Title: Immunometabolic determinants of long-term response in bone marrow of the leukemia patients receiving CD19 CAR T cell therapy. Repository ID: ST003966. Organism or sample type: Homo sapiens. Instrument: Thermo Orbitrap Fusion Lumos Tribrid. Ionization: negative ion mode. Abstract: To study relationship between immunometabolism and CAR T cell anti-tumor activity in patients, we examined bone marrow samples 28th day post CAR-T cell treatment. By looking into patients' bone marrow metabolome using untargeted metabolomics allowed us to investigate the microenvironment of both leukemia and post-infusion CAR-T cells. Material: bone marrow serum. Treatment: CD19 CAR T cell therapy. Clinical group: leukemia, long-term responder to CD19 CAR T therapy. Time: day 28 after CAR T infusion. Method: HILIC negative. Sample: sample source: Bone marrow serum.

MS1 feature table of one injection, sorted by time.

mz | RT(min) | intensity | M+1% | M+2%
239.5771 | 1.40 | 2.1e5 | - | -
502.3391 | 1.40 | 1.9e5 | 50 | -
367.2855 | 1.40 | 1.9e5 | - | -
477.1626 | 1.40 | 1.9e5 | - | -
465.3220 | 1.40 | 1.3e5 | - | -
239.0854 | 1.41 | 9.8e5 | 23 | -
171.0122 | 1.41 | 5.3e5 | - | -
415.2163 | 1.41 | 4.9e5 | 25 | -
253.1446 | 1.41 | 4.7e5 | - | -
299.2229 | 1.41 | 3.9e5 | - | -
209.1546 | 1.41 | 2.9e5 | - | -
277.1445 | 1.41 | 2.7e5 | - | -
71.0138 | 1.41 | 2.2e5 | - | -
298.2470 | 1.41 | 2.1e5 | - | -
197.1184 | 1.41 | 2.1e5 | - | -
548.3808 | 1.41 | 1.9e5 | - | -
178.2984 | 1.41 | 1.9e5 | - | -
403.2858 | 1.41 | 1.6e5 | - | -
447.3118 | 1.41 | 1.5e5 | - | -
339.2542 | 1.41 | 1.1e6 | 20 | -
351.2543 | 1.41 | 9.6e5 | 22 | -
309.1711 | 1.41 | 9.6e5 | 19 | -
269.2122 | 1.41 | 8.0e5 | 16 | -
353.2699 | 1.41 | 7.2e5 | 21 | -
267.1965 | 1.41 | 6.6e5 | - | -
163.0765 | 1.41 | 6.6e5 | - | -
349.2386 | 1.41 | 5.8e5 | 22 | -
295.2279 | 1.41 | 5.5e5 | - | -
507.3694 | 1.41 | 5.1e5 | 41 | -
325.2386 | 1.41 | 5.1e5 | 22 | -
285.2072 | 1.41 | 5.0e5 | - | -
363.2543 | 1.41 | 4.9e5 | - | -
220.1469 | 1.41 | 4.0e5 | - | -
379.2856 | 1.41 | 3.9e5 | - | -
231.0515 | 1.41 | 3.8e5 | - | -
179.0714 | 1.41 | 2.7e5 | - | -
505.3542 | 1.41 | 2.4e5 | 50 | -
329.1760 | 1.41 | 2.3e5 | - | -
433.2965 | 1.41 | 2.2e5 | - | -
553.4115 | 1.41 | 2.1e5 | - | -
477.3227 | 1.41 | 2.0e5 | - | -
227.1653 | 1.41 | 1.8e5 | - | -
534.3886 | 1.41 | 1.6e5 | - | -
202.0874 | 1.41 | 1.6e5 | - | -
96.9600 | 1.41 | 1.6e5 | - | -
339.0659 | 1.41 | 1.4e5 | - | -
559.3998 | 1.41 | 1.4e5 | - | -
421.2966 | 1.41 | 1.4e5 | - | -
549.3815 | 1.41 | 1.3e5 | - | -
213.1132 | 1.41 | 1.3e5 | - | -
610.4781 | 1.41 | 1.1e5 | - | -
228.2050 | 1.41 | 7.8e4 | - | -
263.1289 | 1.42 | 1.0e6 | - | -
535.4009 | 1.42 | 9.9e5 | 40 | -
215.1652 | 1.42 | 8.9e5 | - | -
243.1966 | 1.42 | 8.5e5 | - | -
213.1496 | 1.42 | 6.9e5 | - | -
329.2335 | 1.42 | 6.9e5 | - | -
377.2699 | 1.42 | 6.5e5 | 30 | -
335.2230 | 1.42 | 5.7e5 | 23 | -
183.1027 | 1.42 | 4.9e5 | - | -
211.1339 | 1.42 | 3.6e5 | - | -
407.2808 | 1.42 | 3.5e5 | - | -
429.1955 | 1.42 | 3.4e5 | - | -
323.2230 | 1.42 | 3.4e5 | - | -
201.1496 | 1.42 | 2.9e5 | - | -
220.9762 | 1.42 | 2.7e5 | - | -
467.3378 | 1.42 | 2.5e5 | - | -
327.2180 | 1.42 | 2.4e5 | - | -
551.3959 | 1.42 | 2.3e5 | - | -
138.0561 | 1.42 | 2.2e5 | - | -
401.2005 | 1.42 | 1.9e5 | - | -
361.2384 | 1.42 | 1.8e5 | - | -
480.3417 | 1.42 | 1.8e5 | - | -
169.0870 | 1.42 | 1.7e5 | - | -
405.2650 | 1.42 | 1.7e5 | - | -
546.3652 | 1.42 | 1.6e5 | - | -
209.0456 | 1.42 | 1.6e5 | - | -
375.2542 | 1.42 | 1.6e5 | - | -
561.4155 | 1.42 | 1.5e5 | - | -
257.2122 | 1.42 | 1.4e5 | - | -
544.3496 | 1.42 | 1.4e5 | - | -
341.0339 | 1.42 | 1.4e5 | - | -
209.1183 | 1.42 | 1.3e5 | - | -
251.1289 | 1.42 | 1.3e5 | - | -
283.2280 | 1.42 | 8.5e4 | - | -
239.1289 | 1.43 | 4.2e5 | - | -
283.1088 | 1.43 | 4.2e5 | - | -
268.1272 | 1.43 | 2.7e5 | - | -
269.1310 | 1.43 | 2.4e5 | - | -
243.1601 | 1.43 | 2.2e5 | - | -
199.0976 | 1.43 | 1.8e5 | - | -
425.2011 | 1.43 | 1.5e5 | - | -
353.2333 | 1.43 | 1.4e5 | - | -
449.2915 | 1.43 | 1.3e5 | - | -
85.0295 | 1.44 | 1.1e6 | - | -
160.0404 | 1.44 | 3.7e5 | - | -
349.2023 | 1.44 | 3.2e5 | - | -
507.2240 | 1.44 | 1.5e5 | - | -
205.0353 | 1.45 | 3.4e5 | - | -
427.2164 | 1.45 | 1.5e5 | - | -
157.0507 | 1.45 | 1.5e5 | - | -
237.1498 | 1.45 | 8.7e4 | - | -
457.3540 | 1.46 | 6.1e5 | 28 | -
209.0819 | 1.46 | 5.6e5 | - | -
345.1709 | 1.46 | 1.0e5 | - | -
244.9759 | 1.46 | 9.8e4 | - | -
413.1644 | 1.47 | 9.8e5 | 18 | -
449.1314 | 1.47 | 3.9e5 | - | -
347.1865 | 1.47 | 1.6e5 | - | -
401.3428 | 1.47 | 7.8e4 | - | -
201.9059 | 1.47 | 7.6e4 | - | -
143.9914 | 1.48 | 1.4e5 | - | -
213.0438 | 1.49 | 5.2e5 | - | -
387.2542 | 1.49 | 2.5e5 | - | -
162.9138 | 1.49 | 1.4e5 | - | -
243.8993 | 1.49 | 9.8e4 | - | -
381.1379 | 1.49 | 9.8e4 | - | -
395.1535 | 1.49 | 8.7e4 | - | -
241.8990 | 1.49 | 8.1e4 | - | -
309.2073 | 1.50 | 1.2e6 | 21 | -
161.9136 | 1.50 | 1.1e6 | - | -
581.3216 | 1.50 | 2.8e5 | 34 | -
605.3219 | 1.50 | 1.4e5 | - | -
291.9699 | 1.50 | 7.7e4 | - | -
355.1878 | 1.50 | 7.7e4 | - | -
549.2898 | 1.51 | 6.5e5 | 31 | -
585.3530 | 1.51 | 5.6e5 | 32 | -
285.2072 | 1.51 | 4.7e5 | 19 | -
399.3271 | 1.51 | 3.2e5 | 34 | -
399.1849 | 1.51 | 3.1e5 | 25 | -
218.9968 | 1.51 | 9.5e4 | - | -
516.3186 | 1.51 | 8.1e4 | - | -
284.0832 | 1.51 | 7.4e4 | - | -
558.3249 | 1.51 | 4.4e5 | 24 | -
453.3224 | 1.51 | 3.9e5 | - | -
583.3373 | 1.51 | 3.6e5 | 28 | -
180.0545 | 1.51 | 2.5e5 | - | -
164.0340 | 1.51 | 1.5e5 | - | -
407.2442 | 1.51 | 8.9e4 | - | -
290.9688 | 1.52 | 5.4e5 | - | -
137.0356 | 1.52 | 1.1e5 | - | -
329.1758 | 1.52 | 8.3e4 | - | -
394.0561 | 1.52 | 7.2e4 | - | -
265.1450 | 1.54 | 4.6e5 | - | -
299.1417 | 1.54 | 1.7e5 | - | -
350.1399 | 1.55 | 4.1e5 | 26 | -
214.0333 | 1.55 | 3.6e5 | - | -
266.5506 | 1.55 | 2.2e5 | - | -
217.0618 | 1.55 | 1.9e5 | - | -
246.0648 | 1.55 | 9.8e4 | - | -
487.3429 | 1.55 | 7.6e4 | - | -
417.2653 | 1.55 | 7.3e4 | - | -
251.0158 | 1.55 | 7.2e4 | - | -
319.2644 | 1.56 | 2.5e5 | - | -
454.3261 | 1.56 | 1.4e5 | - | -
237.9697 | 1.56 | 1.1e5 | - | -
280.5663 | 1.56 | 7.4e4 | - | -
173.1183 | 1.57 | 5.7e5 | 14 | -
129.0308 | 1.57 | 5.1e5 | - | -
283.1915 | 1.57 | 4.0e5 | - | -
180.1030 | 1.57 | 2.4e5 | - | -
269.1759 | 1.57 | 2.3e5 | - | -
351.1637 | 1.57 | 2.2e5 | - | -
224.0719 | 1.57 | 2.0e5 | - | -
297.2071 | 1.57 | 1.8e5 | - | -
476.2634 | 1.57 | 1.5e5 | - | -
235.9718 | 1.57 | 1.4e5 | - | -
347.2229 | 1.57 | 1.0e5 | - | -
483.7283 | 1.57 | 9.2e4 | - | -
359.1867 | 1.57 | 7.8e4 | - | -
274.0793 | 1.57 | 7.2e4 | - | -
245.0671 | 1.58 | 8.6e5 | 23 | -
239.0754 | 1.58 | 5.5e5 | 24 | -
167.0350 | 1.58 | 4.0e5 | - | -
485.7440 | 1.58 | 2.4e5 | 65 | -
209.0456 | 1.58 | 1.9e5 | - | -
445.2965 | 1.58 | 1.8e5 | - | -
195.0448 | 1.58 | 1.8e5 | - | -
271.1915 | 1.58 | 1.7e5 | - | -
447.3121 | 1.58 | 1.5e5 | - | -
508.3731 | 1.58 | 1.3e5 | - | -
273.1456 | 1.58 | 1.0e5 | - | -
529.3192 | 1.58 | 9.7e4 | - | -
484.7360 | 1.58 | 9.4e4 | - | -
521.3850 | 1.58 | 8.8e4 | - | -
241.1082 | 1.58 | 7.6e4 | - | -
228.1605 | 1.59 | 4.0e5 | - | -
183.0299 | 1.59 | 3.7e5 | - | -
345.2800 | 1.59 | 3.0e5 | 33 | -
107.0502 | 1.59 | 2.9e5 | - | -
241.0729 | 1.59 | 2.5e5 | - | -
187.0401 | 1.59 | 2.1e5 | - | -
537.2515 | 1.59 | 1.6e5 | - | -
171.0775 | 1.59 | 1.5e5 | - | -
420.7104 | 1.59 | 1.4e5 | - | -
761.5815 | 1.59 | 1.3e5 | - | -
417.3382 | 1.59 | 9.9e4 | - | -
477.1627 | 1.59 | 9.8e4 | - | -
267.1601 | 1.59 | 9.2e4 | - | -
